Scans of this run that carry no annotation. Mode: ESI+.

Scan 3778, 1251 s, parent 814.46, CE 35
m/z: 574.20 592.31 634.09 652.21 754.24 755.20
INTENSITY: 4 2 7 4 100 13

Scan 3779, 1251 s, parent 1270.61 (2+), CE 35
m/z: 592.23 754.24 814.25 1030.27 1048.28 1090.22 1108.25 1210.37 1211.36 1252.34
INTENSITY: 3 3 2 3 3 5 4 100 6 2

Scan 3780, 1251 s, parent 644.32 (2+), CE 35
m/z: 294.63 324.64 436.59 456.11 456.72 592.10 593.24 652.26 814.16 815.22
INTENSITY: 15 6 6 12 11 15 7 5 100 85

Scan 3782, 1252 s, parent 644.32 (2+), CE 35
m/z: 294.75 324.61 455.79 456.47 553.74 592.21 652.14 754.40 814.16 815.37
INTENSITY: 12 5 3 11 5 10 4 3 100 12

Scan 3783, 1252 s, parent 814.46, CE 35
m/z: 574.20 592.19 634.08 652.19 754.19 755.23
INTENSITY: 4 3 7 4 100 13

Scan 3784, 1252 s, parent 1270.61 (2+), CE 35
m/z: 592.19 652.07 754.16 814.25 1030.26 1048.29 1090.29 1108.24 1210.33 1211.45
INTENSITY: 3 2 2 2 3 2 5 4 100 9

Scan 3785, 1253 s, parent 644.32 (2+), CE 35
m/z: 294.74 324.60 456.47 457.56 554.27 592.13 593.31 652.15 814.11 815.21
INTENSITY: 20 5 19 5 5 10 6 4 100 84

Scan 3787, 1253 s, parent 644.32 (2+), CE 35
m/z: 294.72 324.66 455.76 456.51 553.67 554.49 592.15 652.22 814.17 815.21
INTENSITY: 10 4 3 15 5 3 11 3 100 27

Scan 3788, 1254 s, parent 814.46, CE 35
m/z: 574.16 592.21 634.09 652.23 754.22 755.28
INTENSITY: 5 2 7 4 100 11

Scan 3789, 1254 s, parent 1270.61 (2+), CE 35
m/z: 592.17 652.22 754.22 814.22 1030.39 1048.28 1090.25 1108.26 1210.35 1211.36
INTENSITY: 3 2 3 2 3 3 4 4 100 11

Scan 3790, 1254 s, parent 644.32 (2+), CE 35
m/z: 294.67 324.76 436.67 456.50 457.67 553.77 592.18 593.29 814.13 815.18
INTENSITY: 16 5 9 21 5 6 13 6 100 84

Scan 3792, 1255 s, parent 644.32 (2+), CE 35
m/z: 294.83 324.63 455.91 456.67 553.87 592.26 593.37 652.14 814.11 815.15
INTENSITY: 12 5 4 12 4 13 3 4 100 21

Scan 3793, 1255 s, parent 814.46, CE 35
m/z: 574.13 592.20 634.02 652.20 754.21 755.20 814.17
INTENSITY: 4 3 7 4 100 11 1

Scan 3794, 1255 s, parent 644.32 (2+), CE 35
m/z: 294.72 324.69 456.49 457.59 554.24 592.18 593.20 653.22 814.16 815.21
INTENSITY: 17 6 20 6 6 12 7 5 100 97

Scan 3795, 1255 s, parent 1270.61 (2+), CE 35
m/z: 592.25 652.24 754.25 814.25 1030.21 1048.38 1090.30 1108.24 1210.29 1211.34
INTENSITY: 3 2 3 2 4 3 4 4 100 8

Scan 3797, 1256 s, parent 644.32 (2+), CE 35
m/z: 294.79 324.65 455.86 456.56 554.00 592.13 652.13 754.27 814.16 815.14
INTENSITY: 10 4 5 16 5 8 4 2 100 23

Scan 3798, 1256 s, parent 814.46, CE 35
m/z: 574.16 592.18 634.17 652.13 754.24 755.27
INTENSITY: 4 2 7 3 100 14

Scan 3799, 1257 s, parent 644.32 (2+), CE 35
m/z: 294.65 324.63 436.59 456.47 457.50 553.97 592.17 593.23 814.21 815.17
INTENSITY: 17 6 7 18 5 8 12 6 100 83

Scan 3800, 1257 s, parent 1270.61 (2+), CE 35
m/z: 592.27 754.27 814.33 1030.25 1048.32 1090.21 1108.30 1210.33 1211.43 1252.30
INTENSITY: 3 3 2 3 3 5 4 100 6 2

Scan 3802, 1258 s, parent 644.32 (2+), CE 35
m/z: 294.68 324.60 430.05 456.51 553.73 592.23 635.07 652.16 814.13 815.23
INTENSITY: 14 4 2 19 4 12 2 4 100 20

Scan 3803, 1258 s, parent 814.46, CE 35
m/z: 574.13 592.22 634.08 652.17 754.18 755.23
INTENSITY: 4 2 7 4 100 15

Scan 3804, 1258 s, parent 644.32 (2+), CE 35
m/z: 294.68 324.71 456.54 553.50 554.42 592.19 593.13 652.16 814.16 815.20
INTENSITY: 17 5 15 5 5 13 6 4 100 77

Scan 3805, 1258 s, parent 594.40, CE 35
m/z: 435.05 576.16 577.11 594.11
INTENSITY: 1 100 11 5

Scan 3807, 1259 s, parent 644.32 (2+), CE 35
m/z: 294.71 324.67 455.75 456.58 554.05 592.19 626.25 652.13 814.18 815.20
INTENSITY: 9 4 3 16 4 12 3 7 100 18

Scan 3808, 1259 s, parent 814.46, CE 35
m/z: 574.16 592.18 634.09 652.18 754.15 755.23 796.21 814.20
INTENSITY: 4 3 7 3 100 17 1 1

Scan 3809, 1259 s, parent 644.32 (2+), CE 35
m/z: 294.70 324.72 455.81 456.53 553.92 592.18 593.29 653.17 814.18 815.15
INTENSITY: 15 7 4 23 4 13 7 5 100 93

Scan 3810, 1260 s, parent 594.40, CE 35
m/z: 435.13 576.20 577.13 594.12
INTENSITY: 1 100 10 8

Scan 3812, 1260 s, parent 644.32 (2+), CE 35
m/z: 294.74 324.22 324.87 456.38 592.19 618.55 644.00 652.23 814.15 815.22
INTENSITY: 10 2 4 14 10 3 3 5 100 19

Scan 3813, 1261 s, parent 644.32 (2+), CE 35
m/z: 294.66 324.58 456.50 457.60 554.46 592.20 593.18 653.13 814.13 815.19
INTENSITY: 13 4 18 5 4 11 5 4 100 87

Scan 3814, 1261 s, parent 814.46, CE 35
m/z: 574.15 592.22 634.16 652.17 754.20 755.22
INTENSITY: 4 2 7 3 100 11

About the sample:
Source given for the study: Solanum lycopersicum
MS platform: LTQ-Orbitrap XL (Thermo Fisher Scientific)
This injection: cultivar: Micro-Tom; organism: Solanum lycopersicum; dev stage: stage 2 fruit; ecotype: Micro-Tom; tissue: fruit
Project: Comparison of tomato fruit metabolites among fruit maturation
